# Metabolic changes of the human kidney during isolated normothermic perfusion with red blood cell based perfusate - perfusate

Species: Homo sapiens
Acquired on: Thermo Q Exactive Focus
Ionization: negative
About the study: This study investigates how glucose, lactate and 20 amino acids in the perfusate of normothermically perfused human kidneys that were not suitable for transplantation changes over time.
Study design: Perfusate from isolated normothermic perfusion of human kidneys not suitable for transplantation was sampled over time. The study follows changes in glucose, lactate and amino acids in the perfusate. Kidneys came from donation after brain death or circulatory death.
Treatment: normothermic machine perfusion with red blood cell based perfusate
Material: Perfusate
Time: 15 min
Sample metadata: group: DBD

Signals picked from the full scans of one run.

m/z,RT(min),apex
127.897,0.28,2.2e5
149.944,0.28,2.0e5
146.908,0.28,1.7e5
100.985,0.28,1.6e5
339.927,0.28,9.5e4
148.906,0.28,7.7e4
156.895,0.28,7.5e4
167.983,0.28,7.1e4
160.892,0.28,6.9e4
150.111,0.28,5.3e4
144.975,0.28,5.1e4
168.980,0.28,3.8e4
273.883,0.28,3.8e4
154.014,0.28,3.7e4
184.994,0.28,3.5e4
338.930,0.28,3.3e4
166.014,0.28,2.8e5
337.905,0.28,2.4e5
154.942,0.28,1.7e5
94.005,0.28,1.6e5
138.019,0.28,1.5e5
125.929,0.28,1.4e5
339.904,0.28,1.1e5
83.025,0.28,7.7e4
163.940,0.28,7.2e4
376.856,0.28,5.5e4
238.912,0.28,5.4e4
99.925,0.28,5.0e4
182.009,0.28,3.6e4
106.918,0.28,3.2e4
84.009,0.29,2.9e5
174.015,0.29,2.5e5
218.852,0.29,2.0e5
250.891,0.29,1.9e5
300.979,0.29,1.7e5
257.939,0.29,1.7e5
198.904,0.29,1.6e5
234.819,0.29,1.5e5
141.923,0.29,1.4e5
209.933,0.29,1.4e5
158.912,0.29,1.3e5
137.892,0.29,1.3e5
183.004,0.29,1.3e5
292.953,0.29,1.1e5
167.009,0.29,1.0e5
160.911,0.29,9.7e4
394.867,0.29,7.3e4
187.051,0.29,7.3e4
225.928,0.29,7.2e4
346.992,0.29,7.2e4
88.004,0.29,7.1e4
448.999,0.29,6.9e4
292.836,0.29,6.4e4
182.909,0.29,5.7e4
103.015,0.29,5.0e4
126.031,0.29,4.9e4
259.936,0.29,4.8e4
90.010,0.29,4.8e4
199.851,0.29,4.8e4
153.992,0.29,4.3e4
218.056,0.29,4.0e4
164.895,0.29,4.0e4
221.874,0.30,1.2e5
223.872,0.30,8.1e4
284.958,0.30,7.1e4
247.990,0.30,5.7e4
272.883,0.30,1.8e5
177.908,0.30,5.9e4
195.114,0.30,3.4e4
289.087,0.31,2.5e5
243.066,0.31,2.4e5
227.071,0.31,2.2e5
166.914,0.31,2.1e5
397.108,0.31,2.1e5
381.113,0.31,2.0e5
149.061,0.31,1.7e5
165.055,0.31,1.1e5
434.051,0.31,1.1e5
149.024,0.31,1.0e5
460.104,0.31,9.5e4
136.040,0.31,9.2e4
199.076,0.31,9.2e4
177.055,0.31,8.7e4
179.035,0.31,8.6e4
181.014,0.31,8.5e4
201.055,0.31,8.2e4
150.056,0.31,7.8e4
228.066,0.31,7.1e4
85.029,0.31,6.9e4
112.040,0.31,6.9e4
161.061,0.31,6.7e4
126.056,0.31,6.6e4
101.024,0.31,6.5e4
179.071,0.31,6.5e4
183.898,0.31,5.9e4
255.066,0.31,5.9e4
211.076,0.31,5.8e4
191.071,0.31,5.8e4
175.076,0.31,5.6e4
425.102,0.31,5.5e4
132.045,0.31,5.5e4
193.050,0.31,5.4e4
109.029,0.31,5.3e4
145.050,0.31,5.3e4
108.045,0.31,5.2e4
127.076,0.31,5.0e4
319.097,0.31,5.0e4
241.050,0.31,4.9e4
124.040,0.31,4.7e4
144.045,0.31,4.7e4
123.045,0.31,4.6e4
99.045,0.31,4.6e4
195.029,0.31,4.5e4
193.087,0.31,4.5e4
178.051,0.31,4.4e4
155.046,0.31,4.4e4
215.073,0.31,4.3e4
207.066,0.31,4.2e4
129.019,0.31,4.1e4
141.092,0.31,4.0e4
333.076,0.31,3.9e4
155.071,0.31,3.9e4
177.092,0.31,3.5e4
152.071,0.31,3.5e4
114.020,0.31,3.5e4
142.051,0.31,3.4e4
141.056,0.31,3.3e4
473.139,0.31,3.3e4
257.045,0.31,3.3e4
113.061,0.31,3.2e4
87.045,0.32,1.9e5
128.035,0.32,8.7e4
152.035,0.32,7.8e4
231.943,0.32,7.1e4
98.025,0.32,5.3e4
117.019,0.32,4.7e4
108.022,0.32,4.6e4
122.025,0.32,4.1e4
131.035,0.32,4.0e4
221.082,0.32,3.2e4
127.040,0.32,3.2e4
130.087,0.33,8.9e4
175.124,0.33,7.3e4
209.129,0.33,4.2e4
196.853,0.35,5.7e4
156.921,0.38,4.6e4
157.006,0.40,4.9e4
194.856,0.41,6.1e4
125.900,0.42,4.4e4
276.931,0.44,4.4e4
98.967,0.46,4.3e4
125.900,0.46,3.8e4
143.915,0.46,5.2e4
183.097,0.50,7.5e4
151.043,0.50,4.2e4
157.976,0.59,3.8e4
308.060,0.68,4.7e4
370.060,0.69,5.8e4
96.986,0.71,8.4e4
156.005,0.77,8.6e4
156.912,0.78,3.2e4
140.986,0.82,6.7e4
214.047,0.87,5.0e4
148.096,0.90,1.0e5
136.863,0.90,7.0e4
134.865,0.91,2.1e5
96.986,0.91,8.5e4
371.055,0.95,5.6e4
304.078,0.98,3.4e4
134.973,1.00,7.8e4
217.878,1.02,5.4e4
433.140,1.03,5.4e4
176.983,1.04,1.1e5
321.210,1.10,1.1e5
279.163,1.11,1.0e5
204.981,1.11,3.2e4
151.040,1.11,2.0e5
337.205,1.11,1.0e5
246.991,1.11,4.8e4
213.022,1.12,7.9e4
381.231,1.12,5.0e4
350.124,1.12,3.9e4
365.073,1.12,3.5e4
353.199,1.13,1.9e5
188.986,1.13,1.5e5
206.929,1.13,9.7e4
208.926,1.13,5.5e4
230.012,1.15,1.4e5
397.226,1.15,1.1e5
410.161,1.15,3.5e4
183.005,1.15,5.1e4
271.984,1.16,6.4e4
252.073,1.16,4.3e4
192.077,1.16,4.0e4
441.252,1.16,4.0e4
182.009,1.17,8.6e4
200.020,1.17,3.2e4
367.158,1.18,3.0e5
323.168,1.18,3.7e4
120.035,1.19,6.5e4
